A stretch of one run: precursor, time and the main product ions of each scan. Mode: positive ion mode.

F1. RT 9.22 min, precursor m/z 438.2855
mz,intensity
133.0848,15
435.7813,25
438.2861,100

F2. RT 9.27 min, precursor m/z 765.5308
mz,intensity
765.5311,100

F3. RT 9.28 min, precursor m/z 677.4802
mz,intensity
677.4808,100

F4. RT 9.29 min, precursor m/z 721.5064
mz,intensity
721.5072,100

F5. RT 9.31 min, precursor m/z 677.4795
mz,intensity
677.4802,100

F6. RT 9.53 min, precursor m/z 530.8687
mz,intensity
102.0677,33
133.0860,53
166.0914,34
177.1119,100
221.1373,37
333.1858,46
377.2173,34
421.2413,31
525.2808,37
529.3582,36

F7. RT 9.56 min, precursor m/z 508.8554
mz,intensity
133.0876,80
144.0827,49
177.1140,100
377.2118,80

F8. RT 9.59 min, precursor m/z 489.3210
mz,intensity
133.0852,8
144.0758,10
166.0937,6
177.1106,7
289.1593,7
333.1852,7
377.2106,6
481.2530,11
489.3191,100

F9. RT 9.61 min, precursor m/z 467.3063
mz,intensity
133.0840,10
177.1111,11
377.2077,12
467.3069,100

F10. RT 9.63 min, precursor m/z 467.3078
mz,intensity
133.0848,11
144.0783,6
289.1614,8
333.1835,10
437.2300,5
464.3012,8
464.7980,9
467.3070,100

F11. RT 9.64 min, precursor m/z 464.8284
mz,intensity
133.0867,75
177.1084,100
289.1653,83

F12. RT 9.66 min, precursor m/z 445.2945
mz,intensity
311.2924,32
442.2901,21
443.3389,25
445.2941,100

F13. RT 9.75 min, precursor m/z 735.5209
mz,intensity
735.5213,100

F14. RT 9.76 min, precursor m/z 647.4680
mz,intensity
645.4524,1
647.4688,100

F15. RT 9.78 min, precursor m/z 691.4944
mz,intensity
691.4932,100

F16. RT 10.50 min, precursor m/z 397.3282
mz,intensity
382.4037,19
397.3279,100

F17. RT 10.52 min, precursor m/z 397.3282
mz,intensity
352.3899,5
364.3910,6
382.4027,11
397.3271,100

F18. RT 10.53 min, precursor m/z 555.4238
mz,intensity
554.4295,5
555.4200,100

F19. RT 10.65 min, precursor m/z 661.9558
mz,intensity
133.0864,53
144.0788,62
166.0894,29
177.1134,100
188.1036,27
210.1136,35
377.2087,33

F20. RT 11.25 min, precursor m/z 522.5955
mz,intensity
522.5953,100

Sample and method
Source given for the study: Homo sapiens
MS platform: maXis
Sample: health: asthma; material: child mattress dust
Title: Mattress Dust
Keywords: asthma
